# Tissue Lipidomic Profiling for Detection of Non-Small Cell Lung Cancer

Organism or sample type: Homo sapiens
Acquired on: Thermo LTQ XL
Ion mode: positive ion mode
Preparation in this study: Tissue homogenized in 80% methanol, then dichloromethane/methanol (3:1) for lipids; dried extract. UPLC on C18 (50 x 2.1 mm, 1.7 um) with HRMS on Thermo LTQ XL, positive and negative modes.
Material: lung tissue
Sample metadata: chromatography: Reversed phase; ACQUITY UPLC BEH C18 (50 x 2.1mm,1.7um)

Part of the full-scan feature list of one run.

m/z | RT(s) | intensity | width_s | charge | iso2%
787.7296 | 801 | 9.7e6 | 17 | 1 | -
647.4580 | 803 | 7.7e7 | 13 | 1 | 11
121.1224 | 803 | 1.9e7 | 8 | - | -
602.5863 | 803 | 7.9e6 | 16 | 1 | -
620.5970 | 804 | 1.7e7 | 14 | 1 | -
664.5866 | 804 | 1.2e7 | 16 | 1 | -
868.6777 | 805 | 1.1e7 | 12 | 1 | 15
748.6202 | 806 | 1.6e7 | 16 | 1 | 19
842.6620 | 806 | 1.1e7 | 14 | 1 | 17
663.5737 | 806 | 9.0e6 | 16 | - | -
810.6811 | 807 | 2.7e7 | 9 | - | -
800.6161 | 808 | 1.2e7 | 17 | 1 | -
783.6090 | 808 | 8.4e6 | 18 | - | -
774.6002 | 810 | 3.2e7 | 9 | 1 | 11
824.6147 | 810 | 1.3e7 | 9 | 1 | -
759.6370 | 810 | 9.1e6 | 28 | - | -
815.6969 | 812 | 5.6e8 | 10 | 1 | 14
784.6650 | 812 | 2.9e7 | 8 | 1 | -
872.6360 | 812 | 2.9e7 | 11 | 1 | 21
752.5581 | 812 | 1.9e7 | 31 | - | -
789.6820 | 813 | 3.1e8 | 10 | 1 | 13
846.6207 | 813 | 1.4e8 | 11 | 1 | 15
690.6020 | 813 | 1.6e7 | 8 | 1 | 12
787.6015 | 813 | 8.7e6 | 35 | - | -
746.6046 | 813 | 8.0e6 | 29 | - | -
827.6990 | 814 | 1.8e8 | 12 | 1 | 14
859.7244 | 814 | 9.4e6 | 10 | 1 | 17
666.6386 | 814 | 8.3e6 | 10 | 1 | -
898.6514 | 814 | 7.8e6 | 11 | - | -
801.6845 | 817 | 9.1e8 | 12 | 1 | 14
833.7092 | 817 | 8.3e7 | 12 | 1 | 15
832.2394 | 817 | 2.2e7 | 8 | 1 | 65
878.6986 | 819 | 4.5e7 | 11 | 1 | 18
776.6517 | 819 | 2.5e7 | 11 | 1 | 16
852.6827 | 822 | 3.4e7 | 10 | 1 | -
634.6127 | 822 | 1.2e7 | 11 | 1 | -
831.6934 | 823 | 6.5e7 | 9 | 1 | -
834.6367 | 823 | 1.3e7 | 9 | 1 | -
854.6978 | 824 | 3.6e7 | 9 | 1 | 15
640.5869 | 824 | 3.1e7 | 7 | 1 | 10
732.5888 | 824 | 1.7e7 | 8 | 1 | 11
645.5419 | 824 | 8.0e6 | 6 | 1 | -
758.6049 | 825 | 3.4e7 | 9 | 1 | 15
808.6206 | 825 | 1.8e7 | 9 | 1 | -
788.6165 | 826 | 5.1e7 | 28 | 1 | -
1136.8025 | 826 | 4.7e7 | 7 | 1 | 26
762.5996 | 826 | 3.1e7 | 29 | 1 | 15
811.6670 | 826 | 2.3e7 | 31 | 1 | -
663.4530 | 826 | 2.2e7 | 11 | 1 | 13
784.6207 | 826 | 2.2e7 | 8 | 1 | -
632.6335 | 826 | 1.7e7 | 5 | 1 | 12
830.7142 | 826 | 1.2e7 | 7 | - | -
606.6177 | 826 | 1.2e7 | 6 | 1 | -
798.6808 | 826 | 1.1e7 | 7 | - | -
338.3413 | 826 | 1.1e7 | 35 | - | -
753.5617 | 826 | 9.7e6 | 29 | - | -
841.7147 | 827 | 3.1e8 | 7 | 1 | 18
804.6965 | 827 | 3.0e7 | 18 | 1 | -
844.6774 | 827 | 2.3e7 | 7 | 1 | 17
870.6931 | 827 | 1.6e7 | 7 | 1 | -
810.6350 | 827 | 1.1e7 | 9 | 1 | -
860.6360 | 827 | 1.0e7 | 7 | 1 | -
818.6626 | 827 | 8.2e6 | 8 | 1 | -
648.6281 | 831 | 2.6e8 | 14 | 1 | -
630.6175 | 831 | 1.2e8 | 16 | 1 | -
815.6996 | 833 | 3.6e9 | 16 | 1 | 14
184.0731 | 833 | 5.6e7 | 21 | 1 | -
974.7486 | 833 | 9.4e6 | 13 | 1 | 24
203.9220 | 833 | 8.6e6 | 13 | 2 | -
622.6125 | 835 | 7.4e7 | 13 | 1 | 10
604.6020 | 835 | 4.2e7 | 13 | 1 | 10
674.6433 | 835 | 8.0e6 | 12 | 1 | -
815.7622 | 837 | 2.3e7 | 15 | 1 | -
802.6306 | 840 | 2.1e7 | 11 | 1 | 15
852.6456 | 840 | 7.9e6 | 11 | 1 | -
874.6519 | 842 | 8.8e7 | 14 | 1 | 18
812.6975 | 842 | 5.3e7 | 10 | - | -
794.6856 | 842 | 1.5e7 | 10 | 1 | 16
651.6472 | 843 | 1.8e7 | 12 | - | -
906.2580 | 843 | 1.2e7 | 9 | 1 | 78
818.7172 | 844 | 2.3e8 | 11 | 1 | 5
828.6461 | 844 | 1.1e7 | 16 | 1 | -
624.6287 | 845 | 1.8e7 | 11 | 1 | 13
829.7151 | 849 | 2.8e8 | 10 | 1 | 14
804.6818 | 849 | 2.1e7 | 9 | 1 | 15
856.7135 | 849 | 1.6e7 | 16 | 1 | 18
636.6284 | 850 | 8.6e7 | 11 | 1 | 11
618.6178 | 850 | 4.7e7 | 11 | 1 | 11
880.7143 | 850 | 3.1e7 | 11 | 1 | 23
668.6543 | 850 | 1.4e7 | 11 | 1 | 12
662.6436 | 850 | 1.1e7 | 13 | 1 | -
734.5691 | 852 | 2.1e7 | 5 | 1 | 10
786.6352 | 852 | 1.4e7 | 10 | - | -
760.5837 | 852 | 1.1e7 | 5 | 1 | -
837.6814 | 856 | 2.4e7 | 31 | 1 | -
634.6488 | 858 | 3.1e7 | 7 | 1 | 11
846.6934 | 858 | 2.8e7 | 8 | 1 | 18
608.6334 | 858 | 1.1e7 | 9 | 1 | 11
898.7245 | 858 | 1.1e7 | 16 | 1 | 19
872.7089 | 859 | 3.7e7 | 10 | 1 | 17
